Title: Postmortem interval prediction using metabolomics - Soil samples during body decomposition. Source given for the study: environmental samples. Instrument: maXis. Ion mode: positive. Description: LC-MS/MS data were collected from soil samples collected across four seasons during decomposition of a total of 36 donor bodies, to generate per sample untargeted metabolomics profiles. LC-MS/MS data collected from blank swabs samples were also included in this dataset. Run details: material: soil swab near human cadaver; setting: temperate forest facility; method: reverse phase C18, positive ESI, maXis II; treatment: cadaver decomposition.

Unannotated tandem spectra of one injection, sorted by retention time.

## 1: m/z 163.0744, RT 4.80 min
strong, 20-100%: 105.031 / 106.039 / 131.013 / 146.996
weak, 0-20%: 90.976

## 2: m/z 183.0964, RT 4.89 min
strong, 20-100%: 159.963 / 161.019 / 166.089 / 174.971 / 183.096
weak, 0-20%: 125.100 / 129.068 / 165.093

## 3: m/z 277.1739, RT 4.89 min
strong, 20-100%: 277.170
weak, 0-20%: 121.062 / 137.018 / 137.097 / 163.091 / 177.162 / 187.105 / 191.073 / 193.132 / 195.147 / 196.997 / 203.178 / 204.183 / 229.994 / 233.225 / 239.186 / 241.196 / 259.138 / 259.186 / 261.187 / 261.220 / 275.125 / 275.155

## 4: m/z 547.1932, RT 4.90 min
strong, 20-100%: 337.102 / 338.109
weak, 0-20%: 155.056 / 187.058 / 197.109 / 201.064 / 225.142 / 233.022 / 233.079 / 234.054 / 234.081 / 249.150 / 271.106 / 279.151 / 297.192 / 311.155 / 311.236 / 335.090 / 335.189 / 336.084 / 339.054 / 339.104 / 357.195 / 377.010 / 433.310 / 475.304 / 545.275 / 545.323

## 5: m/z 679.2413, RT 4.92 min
strong, 20-100%: 337.103 / 365.134
weak, 0-20%: 145.010 / 161.104 / 163.069 / 191.142 / 201.126 / 237.025 / 335.088 / 335.217 / 335.251 / 336.048 / 336.083 / 337.190 / 338.088 / 338.109 / 365.038 / 365.197 / 366.140 / 367.161 / 368.110 / 372.191 / 385.190 / 393.107 / 393.188 / 610.278 / 677.399 / 677.452

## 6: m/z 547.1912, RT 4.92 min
strong, 20-100%: 337.100
weak, 0-20%: 129.058 / 167.021 / 221.109 / 223.099 / 232.131 / 233.078 / 234.077 / 261.105 / 265.135 / 286.245 / 319.167 / 334.934 / 335.086 / 337.192 / 338.050 / 338.091 / 423.252 / 431.227 / 433.268 / 437.236 / 446.105 / 489.280 / 513.311 / 530.291 / 539.294 / 545.271 / 545.319

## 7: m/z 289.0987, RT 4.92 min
strong, 20-100%: 91.057 / 106.034 / 113.093 / 134.109 / 135.079 / 149.136 / 182.057 / 213.037 / 225.216 / 272.115 / 273.137

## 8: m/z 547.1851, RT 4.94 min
strong, 20-100%: 337.101
weak, 0-20%: 107.080 / 191.115 / 214.167 / 220.172 / 231.060 / 232.022 / 233.075 / 234.077 / 262.112 / 263.121 / 267.144 / 276.090 / 291.165 / 307.145 / 309.174 / 334.209 / 335.080 / 337.042 / 338.105 / 339.109 / 355.060 / 368.243 / 433.185 / 463.238 / 481.263 / 544.271 / 545.334

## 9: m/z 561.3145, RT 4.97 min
strong, 20-100%: 164.938 / 175.086 / 183.103 / 213.112 / 227.125 / 228.130 / 261.102 / 325.203 / 334.193 / 337.048 / 337.103 / 349.204 / 355.176 / 360.160 / 364.207 / 388.244 / 397.196 / 401.236 / 408.228 / 415.174 / 419.236 / 427.170 / 445.229 / 490.003 / 525.235 / 526.282 / 543.316 / 559.320

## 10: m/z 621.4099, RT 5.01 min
strong, 20-100%: 307.091 / 337.093 / 621.408
weak, 0-20%: 139.113 / 153.098 / 171.100 / 261.145 / 267.151 / 293.211 / 305.174 / 306.148 / 308.096 / 333.183 / 335.201 / 338.108 / 338.149 / 339.100 / 365.061 / 365.129 / 393.967 / 395.251 / 409.129 / 416.237 / 475.726 / 557.280 / 577.261 / 619.352 / 619.416

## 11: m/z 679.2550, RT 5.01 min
strong, 20-100%: 337.099 / 365.131 / 366.135
weak, 0-20%: 114.021 / 173.129 / 194.118 / 251.086 / 261.098 / 285.156 / 334.213 / 337.058 / 337.151 / 338.103 / 339.119 / 362.987 / 363.212 / 365.026 / 365.059 / 366.042 / 366.073 / 367.024 / 367.082 / 367.135 / 368.129 / 391.277 / 677.320 / 677.375 / 677.427

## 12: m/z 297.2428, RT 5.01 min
strong, 20-100%: 101.062 / 123.089 / 135.110 / 136.118 / 141.089 / 147.117 / 151.130 / 164.149 / 171.123 / 178.127 / 183.105 / 189.117 / 214.937 / 219.210 / 233.217 / 239.170 / 251.032 / 261.223 / 277.220 / 279.171 / 279.238
weak, 0-20%: 108.056 / 133.082 / 141.129 / 239.236 / 243.209 / 278.189 / 278.217

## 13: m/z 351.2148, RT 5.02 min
strong, 20-100%: 99.043 / 161.092 / 181.085 / 181.123 / 196.093 / 233.071 / 235.095 / 251.067 / 271.267 / 290.981 / 295.069 / 306.167 / 315.086 / 331.209 / 331.233 / 332.179 / 332.222 / 334.301 / 335.195 / 349.103 / 349.162 / 349.194 / 349.228
weak, 0-20%: 346.201

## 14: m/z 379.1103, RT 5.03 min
strong, 20-100%: 379.112
weak, 0-20%: 87.046 / 145.102 / 161.082 / 195.030 / 195.066 / 195.092 / 209.160 / 221.081 / 222.046 / 236.129 / 245.068 / 247.087 / 253.048 / 263.079 / 331.172 / 332.264 / 335.225 / 339.145 / 344.231 / 361.063 / 361.103 / 361.227 / 361.266 / 363.260 / 377.161 / 377.214 / 377.238

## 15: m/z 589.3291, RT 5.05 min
strong, 20-100%: 213.117 / 227.124 / 245.146 / 327.179 / 381.143 / 383.204 / 401.223 / 415.225 / 553.292 / 553.324 / 554.328 / 571.304 / 572.309 / 573.320 / 587.228
weak, 0-20%: 113.090 / 189.102 / 189.121 / 228.139 / 228.157 / 229.141 / 245.130 / 262.089 / 365.135 / 365.202 / 369.227 / 572.242 / 587.332

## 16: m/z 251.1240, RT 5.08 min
strong, 20-100%: 95.083 / 97.049 / 105.037 / 107.082 / 109.150 / 117.090 / 121.097 / 123.072 / 151.114 / 179.143 / 205.155 / 221.116 / 231.046 / 233.133
weak, 0-20%: 135.108

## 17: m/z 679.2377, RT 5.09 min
strong, 20-100%: 337.104 / 365.134 / 366.132
weak, 0-20%: 164.077 / 175.104 / 243.055 / 243.105 / 257.112 / 319.194 / 333.203 / 335.219 / 337.240 / 338.031 / 338.107 / 344.161 / 363.209 / 363.978 / 364.972 / 365.011 / 366.052 / 366.217 / 367.120 / 367.142 / 367.197 / 368.145 / 557.248 / 676.365 / 677.413

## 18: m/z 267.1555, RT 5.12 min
strong, 20-100%: 267.154
weak, 0-20%: 95.087 / 107.080 / 139.076 / 151.006 / 199.057 / 203.177 / 215.142 / 227.127 / 249.140 / 249.182 / 251.185 / 263.079 / 265.150

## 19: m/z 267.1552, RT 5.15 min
strong, 20-100%: 267.154
weak, 0-20%: 95.046 / 95.082 / 125.093 / 139.054 / 139.151 / 149.072 / 179.063 / 221.150 / 229.165 / 249.144 / 249.192 / 250.163 / 251.180 / 265.107 / 265.142

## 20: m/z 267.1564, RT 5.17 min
strong, 20-100%: 125.097 / 165.133 / 169.099 / 181.076 / 189.164 / 193.055 / 193.123 / 205.195 / 249.150 / 251.151 / 251.197

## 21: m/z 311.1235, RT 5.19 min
strong, 20-100%: 295.226 / 311.126
weak, 0-20%: 89.061 / 96.095 / 127.077 / 133.100 / 155.110 / 157.119 / 189.137 / 199.077 / 228.194 / 229.094 / 263.118 / 263.294 / 265.205 / 275.205 / 277.162 / 277.217 / 279.134 / 291.186 / 292.177 / 292.263 / 293.177 / 293.210 / 295.162 / 309.126 / 309.166 / 309.215

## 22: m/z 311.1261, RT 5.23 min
strong, 20-100%: 93.069 / 97.101 / 105.071 / 125.099 / 153.018 / 155.130 / 165.096 / 165.123 / 173.111 / 183.135 / 192.829 / 201.085 / 207.145 / 211.151 / 227.117 / 239.071 / 241.161 / 245.185 / 272.989 / 277.218 / 291.163 / 291.196 / 293.205 / 295.209 / 305.048 / 309.127 / 309.186 / 309.219

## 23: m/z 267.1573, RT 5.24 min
strong, 20-100%: 267.160
weak, 0-20%: 83.066 / 165.089 / 215.026 / 233.166 / 248.131 / 249.144 / 251.135 / 251.169 / 265.135

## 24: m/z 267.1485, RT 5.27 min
strong, 20-100%: 150.069 / 153.088 / 161.123 / 207.125 / 209.116 / 231.225 / 248.175 / 265.141

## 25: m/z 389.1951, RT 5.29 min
strong, 20-100%: 387.275 / 389.190
weak, 0-20%: 91.053 / 105.032 / 111.080 / 155.038 / 189.129 / 196.781 / 199.044 / 209.164 / 214.153 / 231.134 / 233.080 / 245.148 / 253.178 / 307.130 / 334.900 / 341.200 / 347.191 / 355.197 / 369.165 / 387.112 / 387.234

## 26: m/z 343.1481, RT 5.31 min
strong, 20-100%: 105.034 / 163.076
weak, 0-20%: 105.000 / 133.053 / 161.004 / 161.085 / 163.025 / 164.076 / 189.113 / 195.093 / 195.124 / 201.121 / 213.066 / 249.226 / 265.224 / 271.175 / 273.070 / 273.150 / 275.140 / 299.098 / 310.236 / 312.156 / 323.129 / 326.242 / 341.100 / 341.141 / 341.190 / 341.277

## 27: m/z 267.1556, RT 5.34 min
strong, 20-100%: 267.159
weak, 0-20%: 117.069 / 127.080 / 129.038 / 214.998 / 215.179 / 223.187 / 239.097 / 239.164 / 249.120 / 250.136 / 265.115

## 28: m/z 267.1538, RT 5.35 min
strong, 20-100%: 267.156
weak, 0-20%: 107.044 / 109.103 / 123.083 / 139.113 / 153.056 / 162.132 / 167.122 / 167.144 / 177.060 / 179.077 / 182.066 / 194.132 / 196.860 / 249.161 / 249.191 / 250.144 / 251.208 / 265.151

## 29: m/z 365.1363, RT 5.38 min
strong, 20-100%: 109.104 / 110.074 / 123.098 / 137.097 / 143.103 / 153.096 / 158.142 / 159.110 / 193.112 / 207.137 / 211.139 / 223.130 / 233.147 / 250.150 / 270.001 / 286.101 / 310.001 / 313.219 / 319.184 / 331.233 / 346.135 / 346.253 / 347.145 / 349.148 / 352.424 / 363.191 / 363.220
weak, 0-20%: 362.704

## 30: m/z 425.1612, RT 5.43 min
strong, 20-100%: 425.158
weak, 0-20%: 111.039 / 114.089 / 127.097 / 149.066 / 152.059 / 155.073 / 155.105 / 159.116 / 163.078 / 180.029 / 189.125 / 191.152 / 194.121 / 204.096 / 237.051 / 245.199 / 249.139 / 251.132 / 251.173 / 279.202 / 303.160 / 331.024 / 381.078 / 391.299 / 407.278 / 408.167 / 409.347

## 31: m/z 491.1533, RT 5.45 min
strong, 20-100%: 334.094 / 475.104
weak, 0-20%: 105.034 / 106.038 / 149.059 / 150.059 / 160.988 / 179.004 / 197.008 / 205.009 / 215.020 / 223.018 / 249.042 / 267.051 / 285.068 / 334.030 / 335.044 / 335.088 / 336.097 / 337.102 / 345.064 / 371.080 / 372.068 / 389.092 / 390.091 / 476.103 / 477.105 / 489.322

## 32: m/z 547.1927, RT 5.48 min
strong, 20-100%: 337.102 / 338.106
weak, 0-20%: 111.033 / 158.090 / 169.066 / 183.082 / 189.107 / 195.105 / 225.101 / 231.134 / 233.015 / 233.037 / 233.074 / 234.083 / 259.926 / 265.141 / 276.134 / 339.097 / 349.202 / 361.118 / 375.204 / 387.254 / 401.224 / 419.257 / 445.352 / 459.306 / 545.258 / 545.327

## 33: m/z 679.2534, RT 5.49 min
strong, 20-100%: 337.101 / 365.136 / 366.137
weak, 0-20%: 243.102 / 245.135 / 338.103 / 339.097 / 349.172 / 363.057 / 363.102 / 363.129 / 363.187 / 363.227 / 366.060 / 367.112 / 367.144 / 367.230 / 368.138 / 677.353 / 677.438

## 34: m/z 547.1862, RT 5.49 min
strong, 20-100%: 233.075 / 337.102
weak, 0-20%: 121.107 / 149.060 / 185.041 / 191.097 / 233.038 / 234.088 / 253.146 / 255.141 / 291.151 / 337.017 / 338.036 / 338.105 / 339.100 / 375.262 / 405.261 / 431.270 / 479.835 / 489.314 / 512.298 / 527.313 / 544.177 / 544.261 / 544.310 / 545.177 / 545.213 / 545.336

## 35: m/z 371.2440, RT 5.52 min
strong, 20-100%: 93.077 / 95.084 / 125.101 / 153.095 / 189.091 / 189.117 / 201.149 / 227.066 / 227.124 / 242.158 / 256.211 / 303.200 / 333.223 / 350.183 / 351.112 / 351.218 / 354.261 / 367.879 / 369.298
weak, 0-20%: 353.263

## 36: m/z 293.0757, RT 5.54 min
strong, 20-100%: 293.075
weak, 0-20%: 137.096 / 149.057 / 149.096 / 178.117 / 210.139 / 211.177 / 215.043 / 235.165 / 241.060 / 247.203 / 257.177 / 271.077 / 275.214 / 277.209 / 291.193 / 291.219 / 291.258

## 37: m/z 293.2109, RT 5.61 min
strong, 20-100%: 95.055 / 99.062 / 107.047 / 109.104 / 125.094 / 141.083 / 151.107 / 156.048 / 167.117 / 196.141 / 201.148 / 215.020 / 223.122 / 234.097 / 247.198 / 253.141 / 255.212 / 275.197 / 275.212 / 276.216 / 285.074 / 288.149 / 291.199
weak, 0-20%: 165.113 / 276.190

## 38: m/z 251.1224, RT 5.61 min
strong, 20-100%: 93.059 / 123.048 / 251.123
weak, 0-20%: 85.104 / 107.081 / 117.097 / 122.094 / 151.148 / 200.036 / 209.110 / 215.170 / 217.192 / 225.124

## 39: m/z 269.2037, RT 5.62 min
strong, 20-100%: 107.090 / 134.971 / 135.112 / 141.073 / 153.084 / 155.110 / 192.996 / 203.076 / 223.169 / 223.212 / 232.109 / 246.086 / 247.860 / 249.166 / 251.162 / 251.198 / 261.082 / 261.172 / 267.111
weak, 0-20%: 185.097

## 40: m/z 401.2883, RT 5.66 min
strong, 20-100%: 401.287
weak, 0-20%: 136.123 / 174.094 / 189.245 / 203.126 / 213.026 / 237.230 / 241.116 / 241.134 / 253.138 / 285.050 / 287.203 / 304.206 / 319.211 / 326.814 / 364.303 / 365.260 / 367.379 / 369.073 / 385.182 / 385.205 / 386.268 / 399.064 / 399.136 / 399.215 / 399.256 / 399.297

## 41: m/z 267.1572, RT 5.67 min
strong, 20-100%: 121.100 / 180.116 / 251.154 / 251.195 / 265.130
weak, 0-20%: 249.139

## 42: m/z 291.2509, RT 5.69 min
strong, 20-100%: 89.058 / 95.045 / 105.074 / 151.093 / 157.126 / 173.118 / 207.180 / 211.167 / 229.215 / 237.138 / 246.047 / 267.041 / 284.033
weak, 0-20%: 175.104

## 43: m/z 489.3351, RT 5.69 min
strong, 20-100%: 489.333
weak, 0-20%: 117.079 / 124.119 / 143.074 / 143.100 / 149.036 / 149.061 / 163.142 / 165.128 / 171.098 / 173.082 / 189.104 / 205.084 / 207.103 / 221.147 / 225.122 / 234.062 / 249.128 / 251.157 / 257.167 / 261.027 / 261.108 / 279.081 / 286.227 / 313.238 / 378.229 / 469.360 / 487.292

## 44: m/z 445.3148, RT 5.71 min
strong, 20-100%: 105.056 / 127.080 / 149.030 / 169.054 / 173.130 / 175.074 / 191.140 / 233.038 / 233.058 / 233.095 / 259.115 / 277.139 / 285.030 / 285.058 / 297.216 / 306.244 / 309.215 / 313.118 / 315.233 / 331.139 / 338.240 / 389.143 / 392.288 / 393.267 / 411.323 / 443.236 / 443.287 / 443.344

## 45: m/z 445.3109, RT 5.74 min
strong, 20-100%: 445.312
weak, 0-20%: 149.065 / 175.153 / 203.077 / 206.081 / 207.159 / 219.057 / 227.183 / 233.075 / 234.087 / 241.143 / 249.131 / 269.191 / 285.171 / 295.216 / 303.141 / 332.247 / 344.169 / 347.397 / 348.182 / 363.239 / 380.305 / 389.165 / 425.300 / 427.324 / 429.290 / 429.352 / 443.182

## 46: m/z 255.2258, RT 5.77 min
strong, 20-100%: 126.063 / 139.113 / 164.091 / 167.142 / 171.138 / 219.202 / 237.172 / 237.196 / 237.224
weak, 0-20%: 85.098 / 95.076 / 100.065 / 109.103 / 123.120 / 125.127 / 135.099 / 143.079 / 155.177 / 163.074 / 197.175 / 212.153 / 213.183 / 220.205 / 220.831 / 235.210 / 237.268

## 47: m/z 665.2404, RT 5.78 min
strong, 20-100%: 337.105 / 345.181 / 349.139 / 351.117 / 663.432
weak, 0-20%: 85.062 / 133.102 / 233.115 / 254.095 / 264.121 / 265.137 / 307.162 / 337.027 / 338.064 / 338.106 / 344.216 / 345.161 / 346.147 / 348.053 / 348.263 / 349.200 / 353.129 / 389.198 / 449.251 / 493.313 / 629.398 / 651.341 / 662.167

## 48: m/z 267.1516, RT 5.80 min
strong, 20-100%: 95.088 / 236.105 / 267.155
weak, 0-20%: 95.066 / 99.057 / 109.102 / 167.103 / 198.030 / 211.091 / 216.011 / 225.071 / 233.146 / 248.251 / 249.131

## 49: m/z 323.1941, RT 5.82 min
strong, 20-100%: 211.068 / 323.192
weak, 0-20%: 109.099 / 136.988 / 137.999 / 155.011 / 166.035 / 167.087 / 181.056 / 236.114 / 249.050 / 253.890 / 265.254 / 267.110 / 267.133 / 269.112 / 277.165 / 283.021 / 288.171 / 321.179

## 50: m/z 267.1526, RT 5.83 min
strong, 20-100%: 267.152
weak, 0-20%: 98.981 / 127.079 / 181.119 / 207.193 / 223.189 / 231.134 / 237.135

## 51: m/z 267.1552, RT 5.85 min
strong, 20-100%: 98.985 / 133.088 / 249.132 / 250.193 / 251.209
weak, 0-20%: 249.200 / 265.133
